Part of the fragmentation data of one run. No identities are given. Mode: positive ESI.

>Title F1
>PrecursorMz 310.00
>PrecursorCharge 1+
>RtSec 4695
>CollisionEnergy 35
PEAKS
141.86;4.3
243.81;9.5
288.90;100.0
291.89;10.2
300.26;83.9
//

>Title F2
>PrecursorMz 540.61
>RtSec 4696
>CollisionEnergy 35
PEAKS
522.69;5.9
534.65;100.0
//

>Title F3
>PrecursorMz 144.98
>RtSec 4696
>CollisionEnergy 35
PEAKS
144.43;100.0
//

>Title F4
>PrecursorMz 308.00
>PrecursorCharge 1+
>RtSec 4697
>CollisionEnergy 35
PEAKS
165.12;17.3
280.26;100.0
289.75;40.0
290.90;67.5
//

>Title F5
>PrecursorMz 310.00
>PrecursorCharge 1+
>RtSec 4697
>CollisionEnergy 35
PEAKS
230.89;100.0
245.78;22.6
281.35;99.0
282.71;39.1
289.93;28.0
291.89;33.5
//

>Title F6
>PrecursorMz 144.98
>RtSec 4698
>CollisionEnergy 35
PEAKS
144.50;100.0
145.44;3.5
//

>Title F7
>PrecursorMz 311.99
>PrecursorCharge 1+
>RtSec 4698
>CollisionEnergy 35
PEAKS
138.84;19.6
217.81;20.7
266.81;44.3
271.15;28.9
283.69;50.1
291.86;100.0
294.34;24.5
//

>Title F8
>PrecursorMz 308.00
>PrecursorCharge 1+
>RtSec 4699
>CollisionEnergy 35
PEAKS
243.79;22.9
265.76;100.0
266.85;33.0
271.93;30.2
277.86;8.8
287.80;7.4
289.75;11.9
//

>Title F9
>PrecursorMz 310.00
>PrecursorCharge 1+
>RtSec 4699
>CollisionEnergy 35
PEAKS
177.97;9.2
268.32;42.6
282.32;10.7
289.25;100.0
291.70;56.6
297.34;62.0
//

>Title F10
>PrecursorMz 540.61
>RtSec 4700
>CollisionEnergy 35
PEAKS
522.78;5.1
534.64;100.0
//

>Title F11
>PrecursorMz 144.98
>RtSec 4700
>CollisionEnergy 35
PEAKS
144.51;100.0
//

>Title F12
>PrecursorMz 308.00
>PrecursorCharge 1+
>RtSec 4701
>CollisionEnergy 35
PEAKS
248.88;31.2
279.71;100.0
290.26;44.6
//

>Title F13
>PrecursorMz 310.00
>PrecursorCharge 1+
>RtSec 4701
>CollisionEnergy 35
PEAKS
197.86;6.7
249.94;7.3
268.79;64.7
273.25;80.4
273.95;9.8
282.71;10.4
289.05;18.1
289.74;19.7
291.81;100.0
300.72;45.1
//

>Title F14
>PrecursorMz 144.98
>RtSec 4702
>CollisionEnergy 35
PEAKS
144.40;100.0
//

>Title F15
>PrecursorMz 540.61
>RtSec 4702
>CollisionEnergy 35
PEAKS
522.83;5.0
534.65;100.0
//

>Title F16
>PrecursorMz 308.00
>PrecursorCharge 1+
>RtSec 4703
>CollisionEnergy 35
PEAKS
266.77;45.8
289.98;24.9
290.72;100.0
//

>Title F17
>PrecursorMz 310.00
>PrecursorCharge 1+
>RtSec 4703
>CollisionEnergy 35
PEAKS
248.75;22.4
267.76;51.3
281.82;100.0
291.76;89.8
//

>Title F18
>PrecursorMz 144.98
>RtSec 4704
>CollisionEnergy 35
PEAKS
144.46;100.0
//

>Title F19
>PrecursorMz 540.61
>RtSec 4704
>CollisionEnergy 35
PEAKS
522.69;5.9
534.57;100.0
//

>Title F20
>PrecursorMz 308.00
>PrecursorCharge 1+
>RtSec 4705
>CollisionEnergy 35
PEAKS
265.30;100.0
//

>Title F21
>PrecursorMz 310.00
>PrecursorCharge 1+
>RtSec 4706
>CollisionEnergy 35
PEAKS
288.89;23.2
289.98;15.7
291.93;100.0
292.68;55.6
295.33;99.6
//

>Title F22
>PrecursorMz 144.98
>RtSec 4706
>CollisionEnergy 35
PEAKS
144.45;100.0
//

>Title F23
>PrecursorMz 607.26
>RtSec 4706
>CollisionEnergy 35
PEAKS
606.88;100.0
//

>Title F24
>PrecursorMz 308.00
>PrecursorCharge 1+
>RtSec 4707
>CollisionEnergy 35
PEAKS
265.83;37.9
279.72;100.0
289.87;58.5
290.76;40.5
//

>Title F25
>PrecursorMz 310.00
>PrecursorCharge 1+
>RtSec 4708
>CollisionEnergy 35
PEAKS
172.84;14.1
220.75;17.3
230.87;75.4
281.76;100.0
282.92;35.3
//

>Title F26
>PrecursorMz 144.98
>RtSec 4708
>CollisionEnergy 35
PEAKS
144.49;100.0
145.46;4.0
//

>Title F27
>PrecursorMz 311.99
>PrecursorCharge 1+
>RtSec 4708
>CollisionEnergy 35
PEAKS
262.01;27.5
265.72;6.6
284.95;41.9
293.79;100.0
294.91;40.9
300.73;27.6
309.67;12.6
//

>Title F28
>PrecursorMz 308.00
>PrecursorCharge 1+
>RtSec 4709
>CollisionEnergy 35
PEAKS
279.82;25.8
289.89;100.0
290.68;18.5
296.13;26.4
//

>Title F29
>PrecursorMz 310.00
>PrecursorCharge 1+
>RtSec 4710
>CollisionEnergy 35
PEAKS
267.72;100.0
282.02;31.5
282.97;10.5
288.95;51.7
291.12;14.8
291.87;29.5
292.74;41.8
//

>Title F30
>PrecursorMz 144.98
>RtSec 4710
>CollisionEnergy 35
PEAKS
144.49;100.0
//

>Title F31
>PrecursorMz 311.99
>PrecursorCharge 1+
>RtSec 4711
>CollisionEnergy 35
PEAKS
234.85;100.0
253.78;27.1
275.86;43.9
291.33;91.5
//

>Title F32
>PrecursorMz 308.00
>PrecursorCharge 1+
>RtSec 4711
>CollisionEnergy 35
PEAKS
219.22;50.7
266.80;38.4
287.27;14.0
289.82;72.0
290.83;100.0
295.86;56.4
305.91;67.7
//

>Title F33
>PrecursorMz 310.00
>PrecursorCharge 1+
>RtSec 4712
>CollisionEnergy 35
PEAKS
263.96;24.2
267.70;100.0
268.70;28.8
281.19;29.1
282.10;50.3
282.73;17.0
291.17;22.2
//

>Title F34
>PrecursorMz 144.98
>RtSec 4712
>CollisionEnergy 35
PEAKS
144.47;100.0
//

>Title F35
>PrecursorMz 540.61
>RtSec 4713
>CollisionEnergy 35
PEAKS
522.64;5.9
534.58;100.0
535.47;5.1
//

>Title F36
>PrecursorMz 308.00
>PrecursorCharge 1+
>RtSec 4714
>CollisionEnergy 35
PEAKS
279.88;88.2
287.76;100.0
289.74;52.7
//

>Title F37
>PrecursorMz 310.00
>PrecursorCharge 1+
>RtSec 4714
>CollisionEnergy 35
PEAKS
256.74;30.1
268.73;100.0
289.69;38.5
//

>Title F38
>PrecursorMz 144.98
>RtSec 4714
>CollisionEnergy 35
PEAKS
144.46;100.0
145.44;4.8
//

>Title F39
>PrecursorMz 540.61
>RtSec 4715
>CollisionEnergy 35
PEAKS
522.68;4.9
534.67;100.0
//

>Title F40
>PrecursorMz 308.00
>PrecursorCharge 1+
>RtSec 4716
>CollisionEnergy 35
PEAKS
267.86;18.7
287.31;100.0
//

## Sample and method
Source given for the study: Solanum lycopersicum
Acquired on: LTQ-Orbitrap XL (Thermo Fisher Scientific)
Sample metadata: tissue: fruit; ecotype: Micro-Tom; organism: Solanum lycopersicum; dev stage: stage 2 fruit; cultivar: Micro-Tom
Project: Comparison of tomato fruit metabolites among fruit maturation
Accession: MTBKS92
